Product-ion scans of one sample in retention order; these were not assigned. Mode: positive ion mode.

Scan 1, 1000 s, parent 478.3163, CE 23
25-100% at m/z 255.1182 235.0586 189.8792 161.0427 60.9501 55.0118 54.9112.

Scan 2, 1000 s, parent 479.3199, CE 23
25-100% at m/z 440.0023 309.9036 205.8420 130.0224 70.9344.

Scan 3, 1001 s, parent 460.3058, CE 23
25-100% at m/z 292.8584 178.7928 164.8171 109.0256 104.9106 95.0015 82.9449.

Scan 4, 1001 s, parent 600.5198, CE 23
25-100% at m/z 576.3115 496.6796 442.8753 347.3451 312.0267 197.2222 177.1127 174.9642.

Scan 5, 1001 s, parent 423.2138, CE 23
25-100% at m/z 264.9322 230.9759 133.9550 83.9027 50.9005.

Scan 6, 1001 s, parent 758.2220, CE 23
25-100% at m/z 503.1066 429.0885 415.0360 359.0286 355.0696 299.0616 281.0507 239.0947.
5-25% at m/z 341.0177 295.1046 225.0433 221.0845 167.0548 149.0450.

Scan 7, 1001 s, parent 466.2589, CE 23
25-100% at m/z 453.9794 381.1675 107.9670 62.0632.

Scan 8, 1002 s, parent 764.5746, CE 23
25-100% at m/z 102.1277.
5-25% at m/z 663.4501 607.3910 569.1138 535.9619 202.0888.
0-5% at m/z 606.9426 282.9056 262.1884 143.9178 85.1011.

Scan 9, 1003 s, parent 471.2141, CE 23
25-100% at m/z 471.2140.
0-5% at m/z 389.9619 343.0283 267.8343 230.0525 89.9706 85.9947 84.0281 58.9272.

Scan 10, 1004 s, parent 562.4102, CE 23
25-100% at m/z 369.0336 357.2446 339.0251 287.7388 267.8952 94.9348 83.0487 77.9573 65.0345.

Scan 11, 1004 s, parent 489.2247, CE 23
25-100% at m/z 489.2246.
0-5% at m/z 433.2504 418.9959 377.1866 363.7013 246.0203 190.8287 148.8734 126.8964 114.9215 64.9981 64.9774.

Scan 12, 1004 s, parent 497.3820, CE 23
25-100% at m/z 497.3816.
5-25% at m/z 465.8072 461.2139 235.1267 122.1072 82.9842 74.9672 53.0809.

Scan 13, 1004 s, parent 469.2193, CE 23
25-100% at m/z 469.2193.
0-5% at m/z 394.3922 393.7954 203.0706 92.0222.

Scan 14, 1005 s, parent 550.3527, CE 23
25-100% at m/z 287.6139 204.9162 197.1204 144.6951 115.3883 100.6220 99.4734.

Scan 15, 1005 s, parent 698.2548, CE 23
25-100% at m/z 537.4875 509.4551 453.3942 102.1276.
5-25% at m/z 657.7965 481.4251 449.7567 369.1221 320.0087 299.0609 295.1041 263.8788 239.0950 83.0733.

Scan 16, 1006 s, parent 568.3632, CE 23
25-100% at m/z 483.2726.
5-25% at m/z 319.8071 269.1425 186.8152 138.1187 120.9305 104.0515 85.9961 60.9075.

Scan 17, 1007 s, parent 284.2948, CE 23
25-100% at m/z 284.2945.

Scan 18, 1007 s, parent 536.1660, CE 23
25-100% at m/z 415.0367 299.0617 281.0520.
5-25% at m/z 437.3866 97.9520 78.0362.

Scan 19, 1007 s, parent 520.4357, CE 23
25-100% at m/z 313.1916 250.6190 216.4667 202.6279 179.7551 124.3224 119.4216 106.8202 85.0894 72.3660 60.7185 55.8639.

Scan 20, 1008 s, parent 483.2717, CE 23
25-100% at m/z 399.1779 107.9667.
5-25% at m/z 467.3575 406.4236 177.1120 133.0858 105.0023 74.0673.

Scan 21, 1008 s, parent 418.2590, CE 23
25-100% at m/z 328.7196 132.8432 124.1278.

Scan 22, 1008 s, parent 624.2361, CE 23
25-100% at m/z 562.0319 490.2119 355.9465 311.7976 295.1020 72.0003.

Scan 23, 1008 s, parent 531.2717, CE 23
25-100% at m/z 531.2715.
0-5% at m/z 470.0392 377.2014 290.3632 258.8368 239.9098 143.0396 101.9442 78.8781 65.0625.

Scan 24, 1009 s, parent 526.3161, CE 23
25-100% at m/z 441.2249.
5-25% at m/z 425.1812 327.2024 146.9980 133.0860 107.9670 102.9353 73.9129 72.9206 64.9776.

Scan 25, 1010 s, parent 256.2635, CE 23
25-100% at m/z 256.2632.
0-5% at m/z 256.1854.

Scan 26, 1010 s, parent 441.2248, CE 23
25-100% at m/z 441.2244.
5-25% at m/z 441.2977.
0-5% at m/z 441.1908.

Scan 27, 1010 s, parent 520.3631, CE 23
25-100% at m/z 203.0290 189.9863 151.9781 149.9839 72.0350.

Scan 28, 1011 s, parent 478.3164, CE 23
25-100% at m/z 342.0953 162.1453 113.8259 95.7620 64.2615 54.8607 54.4130 53.8435 51.0381.

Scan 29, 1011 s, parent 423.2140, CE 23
25-100% at m/z 423.2140.
0-5% at m/z 326.8491 319.9062 165.1109 101.9160 89.0597 84.9252.

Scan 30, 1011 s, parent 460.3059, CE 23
25-100% at m/z 399.8840 362.2031 296.2790 183.1712 51.0224.

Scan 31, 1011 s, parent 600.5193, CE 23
25-100% at m/z 489.2600 415.2535 373.9671 249.8471 191.9619 133.0863.

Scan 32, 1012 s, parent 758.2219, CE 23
25-100% at m/z 503.1067 429.0886 415.0361 359.0276 355.0702 299.0617 281.0511.
5-25% at m/z 758.2250 341.0184 239.0953 225.0436 221.0848 167.0554 149.0450.

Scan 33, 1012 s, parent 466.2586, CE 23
25-100% at m/z 398.3758 381.1683 333.9186 302.9382 257.0435 168.1301 107.9669 106.9401 103.1325 84.9147.

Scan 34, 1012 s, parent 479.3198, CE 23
25-100% at m/z 212.1648 204.1259 166.1568 66.0859 53.0193.

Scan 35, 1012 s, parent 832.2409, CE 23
25-100% at m/z 355.0698 299.0620.
5-25% at m/z 697.4567 548.1291 503.4401 429.0879 415.0377 359.0290 347.1839 335.3889 281.0512 255.1367 239.0964 221.0845.

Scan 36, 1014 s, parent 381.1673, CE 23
25-100% at m/z 381.1672.
0-5% at m/z 235.1376.

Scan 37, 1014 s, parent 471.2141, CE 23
25-100% at m/z 471.2140.
0-5% at m/z 237.1331 216.8185 189.1195 170.8144.

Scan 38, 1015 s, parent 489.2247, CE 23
25-100% at m/z 489.2245.
0-5% at m/z 464.9362 433.2494 418.9963 409.4332 377.1878 349.0410 70.0908 55.0615.

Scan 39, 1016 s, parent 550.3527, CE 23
25-100% at m/z 451.9758 353.2655 336.3453 294.8535 251.0158 249.7310 153.0986 135.8266 134.9883.

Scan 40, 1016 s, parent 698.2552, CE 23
25-100% at m/z 537.4858 509.4566 481.4257 397.3309 369.1220 295.1030 239.0953 202.0888 102.1276.
5-25% at m/z 221.0850 175.0875 120.9090.

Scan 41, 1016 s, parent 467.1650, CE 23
25-100% at m/z 399.1783 200.9425 133.0859 129.1569 121.8773 89.0598 84.9911 78.0201 58.9581.

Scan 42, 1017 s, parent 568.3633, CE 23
25-100% at m/z 483.2717.
5-25% at m/z 310.2906 230.9299 107.8890.

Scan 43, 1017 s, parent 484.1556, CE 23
25-100% at m/z 399.1778 107.9668.
5-25% at m/z 467.3576 464.4485 376.2689 327.2001 255.0095 209.1166 177.9934 177.1116 133.0860 84.1170.

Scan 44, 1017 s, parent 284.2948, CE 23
25-100% at m/z 284.2945.

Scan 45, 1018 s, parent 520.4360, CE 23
25-100% at m/z 209.2455 172.8601 119.9065 107.9827.

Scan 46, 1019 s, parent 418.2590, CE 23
25-100% at m/z 418.2592 256.2051 251.1207 227.8403 123.0369 81.1108.

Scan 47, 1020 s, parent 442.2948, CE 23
25-100% at m/z 442.3003 202.0889.
5-25% at m/z 290.2174 274.0405 165.0905 132.9023 109.8809 101.1386 63.9835.

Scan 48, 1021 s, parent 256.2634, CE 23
25-100% at m/z 256.2632.
0-5% at m/z 256.1858.

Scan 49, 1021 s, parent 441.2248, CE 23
25-100% at m/z 441.2244.
5-25% at m/z 441.2975.
0-5% at m/z 441.1913.

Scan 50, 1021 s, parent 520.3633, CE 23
25-100% at m/z 499.0121 410.7998 358.0442 188.1961 76.0027 71.9464.

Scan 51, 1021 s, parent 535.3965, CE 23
25-100% at m/z 535.3965.
0-5% at m/z 493.2614 461.8734 399.1776 331.9026 325.1805 299.0618 281.0495 237.2295 209.2627 129.0017 126.8932 85.9029.

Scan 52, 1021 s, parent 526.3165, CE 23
25-100% at m/z 441.2245.
5-25% at m/z 399.7446 335.3972 327.2014 302.9292 168.8548 137.9295 115.1380 107.9668 89.0597.

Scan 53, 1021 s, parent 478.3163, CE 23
25-100% at m/z 470.8078 454.4663 380.3993 192.2483 192.2336 191.0246 78.0645.

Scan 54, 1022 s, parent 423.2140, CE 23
25-100% at m/z 423.2139.
0-5% at m/z 194.7824 133.0862 130.9176 89.0596 60.0282 57.0698.

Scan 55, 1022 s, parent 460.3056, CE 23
25-100% at m/z 438.3322 423.2451 349.4285 272.9275 143.8627 139.9844 127.9831 118.9612.

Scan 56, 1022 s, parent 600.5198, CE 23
25-100% at m/z 576.2617 542.3032 459.0625 415.2546 192.1711 133.0856 95.0548.

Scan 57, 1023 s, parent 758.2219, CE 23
25-100% at m/z 503.1064 429.0887 415.0363 359.0279 355.0700 299.0616 281.0510.
5-25% at m/z 341.0184 295.1043 239.0952 225.0434 221.0837 167.0558 149.0449.

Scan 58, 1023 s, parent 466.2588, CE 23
25-100% at m/z 426.6532 381.1693 371.0919 285.9771 206.0143 196.0352.

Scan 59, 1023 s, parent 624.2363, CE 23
25-100% at m/z 553.3796 260.9539 254.8451 221.0838 96.0127.

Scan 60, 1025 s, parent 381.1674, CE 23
25-100% at m/z 381.1672.
0-5% at m/z 305.7043.

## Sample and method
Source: Homo sapiens
MS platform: Thermo Orbitrap Exploris 240
Preparation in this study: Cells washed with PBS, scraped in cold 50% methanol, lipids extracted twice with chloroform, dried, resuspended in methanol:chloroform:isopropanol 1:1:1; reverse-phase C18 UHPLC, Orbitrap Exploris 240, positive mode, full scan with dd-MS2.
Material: cultured fibroblast cells
Treatment: mock infection
Strain: HFF-hTERT fibroblasts
Time: 48 hours post infection
Sample: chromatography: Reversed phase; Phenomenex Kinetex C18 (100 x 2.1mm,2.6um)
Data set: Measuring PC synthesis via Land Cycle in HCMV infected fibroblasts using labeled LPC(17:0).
